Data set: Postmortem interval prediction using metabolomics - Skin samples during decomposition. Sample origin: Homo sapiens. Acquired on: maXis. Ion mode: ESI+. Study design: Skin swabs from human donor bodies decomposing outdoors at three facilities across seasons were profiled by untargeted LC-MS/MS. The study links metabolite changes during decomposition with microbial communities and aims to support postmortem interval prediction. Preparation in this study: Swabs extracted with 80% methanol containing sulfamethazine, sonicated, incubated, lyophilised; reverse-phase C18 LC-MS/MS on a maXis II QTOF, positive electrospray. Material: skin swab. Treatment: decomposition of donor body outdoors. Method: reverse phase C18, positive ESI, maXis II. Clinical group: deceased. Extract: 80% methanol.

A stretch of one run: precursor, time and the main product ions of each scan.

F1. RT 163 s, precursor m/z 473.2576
99.038(17.3)
104.048(18.6)
133.067(34.9)
167.076(18.3)
191.086(25.9)
221.135(33.5)
227.100(21.3)
261.108(22.6)
265.099(22.3)
338.079(18.9)
459.213(21.3)
459.250(41.9)
459.282(100.0)
473.259(90.4)

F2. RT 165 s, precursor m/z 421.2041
163.048(4.9)
167.060(4.4)
195.025(4.8)
197.215(3.7)
209.119(3.5)
211.130(3.2)
335.337(4.8)
375.199(5.7)
401.056(2.7)
405.296(4.1)
406.157(2.8)
417.081(2.9)
419.116(3.1)
421.207(100.0)

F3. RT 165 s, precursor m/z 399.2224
89.064(27.3)
133.087(44.1)
163.118(34.9)
177.112(53.8)
219.121(25.2)
221.096(29.4)
239.126(21.0)
249.026(22.3)
259.056(22.3)
271.132(28.1)
328.206(28.1)
333.138(29.4)
371.230(100.0)
397.239(24.8)

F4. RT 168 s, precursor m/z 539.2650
207.139(4.2)
259.128(5.3)
267.141(4.4)
285.298(4.0)
297.160(5.1)
337.103(7.1)
343.118(4.6)
357.110(4.0)
478.943(4.6)
481.237(14.1)
481.263(14.1)
482.246(5.6)
537.311(5.2)
539.268(100.0)

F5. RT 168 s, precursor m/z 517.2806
103.039(62.9)
133.062(39.3)
133.088(73.8)
161.097(28.8)
177.101(50.6)
181.048(36.7)
221.144(42.8)
265.094(32.3)
285.144(31.9)
337.092(41.9)
385.196(37.5)
415.264(32.7)
503.243(41.9)
503.299(100.0)

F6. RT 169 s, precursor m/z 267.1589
129.059(14.6)
137.130(13.3)
167.105(13.0)
175.076(13.5)
175.108(14.8)
192.063(12.8)
193.098(13.8)
204.072(13.0)
216.026(12.5)
221.124(13.3)
237.114(16.4)
248.066(12.3)
249.107(100.0)
250.116(19.7)

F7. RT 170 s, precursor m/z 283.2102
112.086(43.9)
123.044(14.4)
166.102(16.2)
177.127(12.5)
185.160(12.8)
188.107(16.5)
190.118(19.2)
191.180(13.8)
217.110(14.1)
221.127(14.9)
238.026(13.3)
265.130(28.5)
266.191(13.3)
283.210(100.0)

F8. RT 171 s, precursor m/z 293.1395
152.040(17.3)
161.059(17.3)
189.042(54.7)
207.044(21.3)
212.981(16.4)
233.023(21.0)
233.067(47.3)
251.081(19.0)
271.133(43.9)
276.197(19.3)
277.088(21.5)
277.112(17.0)
278.087(22.4)
293.143(100.0)

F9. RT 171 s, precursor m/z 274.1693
89.059(90.3)
90.062(17.4)
107.082(11.7)
120.037(15.8)
133.055(13.3)
133.085(100.0)
155.103(13.5)
158.083(13.5)
177.115(61.6)
178.110(12.2)
183.098(11.3)
187.061(11.3)
221.135(13.1)
265.158(19.4)

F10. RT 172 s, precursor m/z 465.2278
95.089(5.5)
99.034(5.5)
123.059(5.3)
143.049(5.5)
151.041(7.3)
177.090(5.5)
195.152(5.4)
236.066(5.7)
267.113(7.8)
293.141(5.7)
309.189(7.9)
349.133(5.4)
463.233(14.1)
465.233(100.0)

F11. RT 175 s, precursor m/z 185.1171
114.956(7.9)
121.097(12.0)
163.115(13.6)
167.093(13.9)
179.009(15.1)
185.114(100.0)

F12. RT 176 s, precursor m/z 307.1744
89.056(55.0)
133.045(65.0)
133.063(60.0)
133.086(55.0)
195.118(67.5)
197.109(52.5)
205.098(95.0)
215.107(95.0)
237.155(57.5)
253.129(61.3)
261.078(100.0)
283.179(91.3)
285.180(55.0)
289.173(62.5)

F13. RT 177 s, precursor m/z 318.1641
131.080(27.8)
133.084(18.7)
137.003(33.3)
149.063(96.5)
150.061(100.0)
196.122(22.2)
197.004(25.8)
228.960(33.3)
233.079(30.8)
254.097(20.2)
264.105(21.7)
281.175(35.9)
299.128(22.7)
316.217(24.7)

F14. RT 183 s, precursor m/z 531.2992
89.060(32.3)
133.088(100.0)
161.075(19.2)
167.065(22.9)
177.092(28.3)
177.111(27.2)
205.106(39.6)
249.113(26.7)
291.116(23.9)
307.103(17.6)
307.150(17.3)
321.132(31.2)
504.298(16.4)
531.293(51.8)

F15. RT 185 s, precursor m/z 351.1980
87.047(12.9)
89.035(14.9)
89.059(100.0)
102.060(12.9)
107.081(16.2)
133.079(46.5)
144.073(31.6)
177.087(17.7)
177.112(44.2)
199.104(14.6)
221.106(19.9)
232.127(13.1)
261.123(19.2)
265.111(19.2)

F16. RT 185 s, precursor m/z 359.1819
105.038(28.9)
112.085(21.3)
133.081(17.5)
163.073(100.0)
177.058(26.2)
177.114(36.2)
184.102(19.2)
225.065(19.8)
229.026(18.7)
233.076(26.5)
251.071(42.0)
254.145(20.1)
277.091(45.5)
359.182(43.7)

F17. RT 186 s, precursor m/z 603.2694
227.056(11.8)
245.070(17.5)
263.080(22.9)
415.163(100.0)
416.164(14.0)
417.166(4.3)
433.172(4.3)

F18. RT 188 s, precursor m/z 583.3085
133.018(17.7)
143.030(18.0)
164.088(17.7)
227.851(19.0)
245.154(18.0)
267.156(100.0)
268.152(20.9)
337.089(35.7)
391.205(17.7)
395.181(37.3)
395.203(44.0)
456.162(21.2)
508.252(18.0)
525.174(19.9)

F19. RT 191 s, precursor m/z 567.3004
89.065(12.1)
163.108(11.7)
167.057(14.6)
181.044(15.2)
181.120(16.9)
251.116(12.5)
261.096(12.9)
267.134(14.6)
309.169(19.2)
325.160(17.7)
365.139(19.8)
374.147(12.9)
565.383(12.5)
567.297(100.0)

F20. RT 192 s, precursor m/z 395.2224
89.059(52.5)
133.085(100.0)
144.074(11.9)
177.112(78.3)
197.105(11.9)
217.102(19.5)
221.139(12.4)
254.137(11.0)
266.165(11.9)
283.174(16.9)
284.162(13.6)
287.149(11.2)
360.226(11.6)
393.191(29.5)

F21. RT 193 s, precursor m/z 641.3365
101.055(8.4)
151.037(9.5)
163.112(9.4)
206.123(12.0)
220.122(9.0)
267.155(10.6)
315.163(8.1)
325.171(14.4)
335.191(8.7)
337.108(9.5)
341.084(11.8)
439.137(9.5)
639.388(13.3)
641.330(100.0)

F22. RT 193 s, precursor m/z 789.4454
97.095(20.8)
175.115(32.7)
185.139(50.0)
193.127(17.1)
223.115(16.8)
237.076(18.6)
262.171(17.3)
281.089(18.3)
285.069(18.1)
353.190(18.6)
409.202(22.4)
471.273(16.8)
563.331(17.3)
789.434(100.0)

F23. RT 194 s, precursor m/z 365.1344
180.078(3.7)
193.086(5.3)
213.150(4.7)
219.101(4.3)
222.073(7.4)
273.181(5.7)
285.062(3.9)
295.136(4.8)
309.158(4.4)
310.210(4.2)
323.173(4.2)
330.096(4.9)
363.197(4.6)
365.135(100.0)

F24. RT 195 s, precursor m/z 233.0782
97.052(5.9)
105.035(9.4)
173.100(8.1)
186.031(2.4)
187.033(8.5)
187.978(2.4)
197.121(6.9)
214.126(9.5)
229.083(4.3)
233.076(100.0)

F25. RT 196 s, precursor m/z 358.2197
105.034(4.9)
119.039(2.2)
124.081(2.8)
141.074(2.6)
163.074(6.7)
179.082(2.6)
197.098(3.1)
217.089(2.4)
267.151(2.5)
271.081(3.0)
296.111(2.4)
296.196(2.3)
342.065(2.4)
358.221(100.0)

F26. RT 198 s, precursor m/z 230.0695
100.990(21.0)
105.036(100.0)
106.027(20.8)
149.062(53.9)
150.062(57.6)
151.065(26.0)
160.994(31.9)
178.994(24.0)
197.012(62.5)
207.051(25.8)
212.100(69.7)
215.023(90.6)
225.058(20.5)
230.070(65.3)

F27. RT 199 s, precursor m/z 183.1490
96.091(43.9)
119.059(54.5)
136.110(41.5)
155.040(44.7)
156.130(54.5)
159.970(100.0)
165.090(47.2)
165.120(29.3)
168.866(13.8)

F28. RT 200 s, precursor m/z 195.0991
97.057(7.8)
107.081(4.9)
121.101(6.5)
131.093(6.9)
135.084(9.1)
135.098(13.5)
179.068(8.5)
179.093(10.3)
188.926(7.5)
195.099(100.0)

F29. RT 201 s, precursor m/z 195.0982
95.054(11.0)
149.128(7.1)
159.095(10.1)
195.100(100.0)

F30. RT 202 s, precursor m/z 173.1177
105.019(23.1)
109.105(21.8)
148.995(14.6)
150.015(12.5)
153.014(14.6)
155.108(35.6)
173.114(100.0)

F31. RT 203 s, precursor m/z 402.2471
133.091(12.4)
163.032(13.0)
163.072(32.7)
175.078(11.7)
189.009(14.4)
193.098(12.8)
201.002(13.0)
209.128(14.2)
214.071(12.6)
237.103(12.2)
248.031(14.2)
306.188(12.4)
309.050(11.7)
402.249(100.0)

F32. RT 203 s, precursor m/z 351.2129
123.047(12.4)
151.094(9.9)
168.105(9.9)
169.064(9.7)
173.129(9.7)
181.037(10.1)
183.081(13.8)
197.084(12.0)
224.988(12.4)
283.121(10.1)
293.172(10.1)
333.095(10.3)
349.168(40.1)
351.208(100.0)

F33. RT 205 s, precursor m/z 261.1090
125.101(47.5)
137.103(77.2)
138.067(45.5)
173.035(44.5)
177.979(85.1)
181.118(59.4)
189.111(100.0)
191.104(62.4)
199.065(55.4)
207.130(89.1)
209.161(52.5)
226.120(41.6)
227.126(62.4)
243.106(53.4)

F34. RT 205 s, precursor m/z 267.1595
99.036(45.3)
138.090(63.2)
164.106(66.0)
183.003(100.0)
189.124(43.4)
191.105(38.7)
193.145(47.2)
197.019(61.3)
205.086(50.0)
209.114(51.0)
220.144(49.0)
223.134(40.6)
249.143(43.4)
265.155(50.0)

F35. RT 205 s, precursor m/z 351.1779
151.083(56.2)
182.055(58.4)
186.097(69.6)
215.017(57.3)
219.135(76.4)
233.066(74.1)
235.088(64.0)
293.094(100.0)
304.230(61.8)
306.109(61.8)
315.213(57.3)
333.187(66.3)
333.213(82.0)
349.187(59.5)

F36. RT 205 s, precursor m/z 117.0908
75.041(3.4)
87.041(5.2)
89.065(10.1)
99.076(5.8)
101.061(6.6)
117.089(100.0)

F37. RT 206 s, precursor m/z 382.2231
78.897(87.3)
112.105(97.2)
128.107(94.3)
168.108(77.5)
187.136(67.6)
200.158(71.8)
212.986(74.6)
214.998(66.2)
230.985(71.8)
233.104(81.7)
249.140(70.4)
331.137(100.0)
345.209(77.5)
363.215(70.4)

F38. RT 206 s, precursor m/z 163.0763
105.033(22.6)
163.075(100.0)

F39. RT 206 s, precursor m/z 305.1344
99.060(15.8)
116.074(20.5)
133.103(17.8)
143.068(15.1)
174.046(22.6)
188.087(15.8)
236.052(21.2)
269.186(15.8)
271.031(15.1)
283.008(19.9)
303.159(20.9)
303.210(17.5)
303.242(17.8)
305.137(100.0)

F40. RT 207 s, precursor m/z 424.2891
100.076(25.4)
109.047(30.7)
111.078(27.2)
128.038(31.6)
142.125(100.0)
143.122(29.4)
167.088(22.8)
175.072(26.3)
180.983(32.9)
181.001(24.1)
197.125(24.6)
235.022(23.7)
239.034(23.7)
320.084(29.8)

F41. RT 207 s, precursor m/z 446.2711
163.087(9.3)
168.109(15.2)
177.126(8.8)
195.083(10.2)
233.081(29.4)
234.034(9.3)
235.081(10.1)
237.091(11.8)
257.085(12.7)
285.178(9.2)
287.113(9.3)
344.150(9.2)
385.114(18.7)
446.270(100.0)

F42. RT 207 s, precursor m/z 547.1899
228.070(4.5)
233.042(5.4)
233.079(17.9)
267.082(4.9)
335.169(5.2)
337.105(100.0)
338.040(4.6)
338.108(17.6)
339.109(4.6)
339.126(4.6)
424.295(4.3)

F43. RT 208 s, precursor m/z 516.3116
89.031(13.2)
89.058(58.2)
133.086(71.4)
134.085(14.2)
135.117(14.0)
139.078(16.6)
164.097(16.0)
177.117(100.0)
178.110(23.9)
199.127(33.4)
202.118(14.2)
219.126(19.0)
243.137(13.4)
327.188(14.7)

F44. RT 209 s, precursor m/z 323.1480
95.083(15.3)
107.057(23.6)
181.083(15.1)
189.044(16.8)
242.125(13.6)
263.163(14.5)
267.117(14.5)
288.198(14.2)
304.170(14.8)
305.114(13.4)
306.158(23.9)
321.124(17.3)
321.171(13.1)
323.144(100.0)

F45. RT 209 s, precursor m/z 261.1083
83.088(18.9)
86.097(12.6)
109.093(15.4)
181.039(13.1)
214.091(17.9)
219.143(13.1)
239.064(14.6)
241.174(13.6)
243.147(12.1)
261.110(100.0)

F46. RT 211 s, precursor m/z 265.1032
93.049(12.5)
110.054(22.6)
121.103(15.1)
160.992(13.2)
173.088(11.8)
179.076(14.4)
179.110(12.7)
189.130(12.7)
219.105(13.7)
246.165(14.4)
247.134(18.0)
248.114(11.8)
249.092(10.3)
265.105(100.0)

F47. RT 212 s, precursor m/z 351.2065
123.043(49.5)
223.132(45.0)
233.073(52.3)
239.128(45.0)
249.105(49.5)
253.051(44.1)
276.076(55.8)
289.181(48.6)
293.161(41.4)
304.129(44.1)
332.170(62.2)
336.122(46.8)
349.165(82.9)
349.207(100.0)

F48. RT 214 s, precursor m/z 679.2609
123.083(7.6)
169.092(6.4)
193.130(10.4)
246.107(6.5)
261.147(8.4)
267.156(6.9)
274.163(6.7)
337.104(46.9)
351.218(8.3)
365.050(7.8)
365.133(100.0)
366.135(13.3)
366.160(10.6)
597.959(7.5)

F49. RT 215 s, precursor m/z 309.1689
99.049(21.7)
163.078(36.8)
193.039(22.5)
229.123(19.8)
229.148(30.4)
249.032(32.8)
255.181(20.2)
273.180(19.8)
275.197(44.3)
290.182(23.3)
291.183(21.3)
307.114(35.6)
307.136(33.2)
309.171(100.0)

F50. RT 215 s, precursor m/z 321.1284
107.049(100.0)
142.106(100.0)
165.098(63.9)
181.095(68.1)
204.098(72.3)
215.011(90.3)
233.095(66.7)
241.201(66.7)
269.177(98.6)
285.148(81.9)
285.180(93.1)
297.013(88.9)
305.169(61.1)
319.203(68.1)

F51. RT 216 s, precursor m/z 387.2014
87.045(9.6)
129.039(11.3)
133.091(9.4)
135.121(9.9)
138.104(14.3)
181.054(12.4)
203.054(11.3)
217.164(10.5)
234.031(9.4)
237.147(11.4)
247.076(9.4)
292.084(9.6)
351.169(9.2)
387.200(100.0)

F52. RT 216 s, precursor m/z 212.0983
95.082(6.9)
98.980(31.0)
105.036(30.0)
106.035(10.0)
109.088(9.2)
119.081(7.6)
123.077(12.4)
135.106(8.6)
135.115(9.7)
149.036(22.1)
149.059(100.0)
150.068(23.0)
175.148(17.3)
193.168(7.1)

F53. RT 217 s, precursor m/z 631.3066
98.984(100.0)
109.104(4.3)
211.051(4.5)
211.108(77.4)
211.170(19.3)
212.113(8.7)
212.171(10.9)
273.151(4.5)
317.127(6.6)
337.109(4.3)
421.139(6.7)
421.212(52.3)
422.209(9.0)

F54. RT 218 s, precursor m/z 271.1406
98.981(100.0)
117.003(11.5)
149.061(12.3)
153.095(19.2)
154.942(16.1)
172.949(11.5)
211.079(17.4)
211.107(25.9)
211.173(20.5)
230.185(12.0)
234.908(16.4)
252.921(26.7)
255.139(11.3)
271.144(15.9)

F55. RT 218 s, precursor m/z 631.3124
89.056(11.6)
95.051(10.3)
98.985(100.0)
128.060(12.5)
131.079(10.6)
157.100(10.2)
177.116(20.4)
193.160(10.7)
194.126(12.4)
211.107(50.0)
211.170(11.6)
365.139(11.5)
421.209(44.9)
422.201(16.7)

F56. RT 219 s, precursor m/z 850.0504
121.095(7.2)
167.092(8.1)
201.116(10.2)
203.109(8.0)
227.128(7.3)
231.144(7.5)
253.161(7.5)
273.192(8.1)
557.215(9.1)
675.987(10.4)
807.999(100.0)
808.930(11.8)
809.011(14.7)
850.056(41.5)

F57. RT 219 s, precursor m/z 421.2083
87.047(5.5)
98.986(100.0)
116.991(9.7)
133.069(4.6)
149.060(15.1)
167.067(4.7)
211.104(23.2)
212.112(10.2)
221.143(5.6)
233.111(6.2)
348.984(4.7)
387.172(6.2)
403.229(7.7)
419.246(7.9)

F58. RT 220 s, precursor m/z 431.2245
89.061(10.4)
103.075(4.7)
133.088(19.7)
134.090(4.4)
175.077(3.7)
177.110(10.0)
178.118(4.8)
193.116(3.6)
199.122(3.8)
233.074(4.4)
240.157(4.7)
283.146(4.9)
365.119(4.0)
431.220(100.0)

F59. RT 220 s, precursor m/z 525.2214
93.071(15.6)
98.981(16.6)
149.057(100.0)
150.065(13.9)
232.183(14.4)
275.211(13.9)
279.139(14.6)
287.100(15.6)
295.096(19.1)
295.190(32.5)
297.148(24.3)
309.167(16.6)
337.091(20.8)
523.263(28.8)

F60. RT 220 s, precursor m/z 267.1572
111.121(22.5)
113.026(68.8)
136.926(23.8)
159.114(67.5)
159.939(36.2)
169.119(13.8)
191.146(61.3)
227.136(56.2)
249.124(100.0)
249.184(72.5)
251.133(43.7)
251.201(41.3)
263.071(21.3)
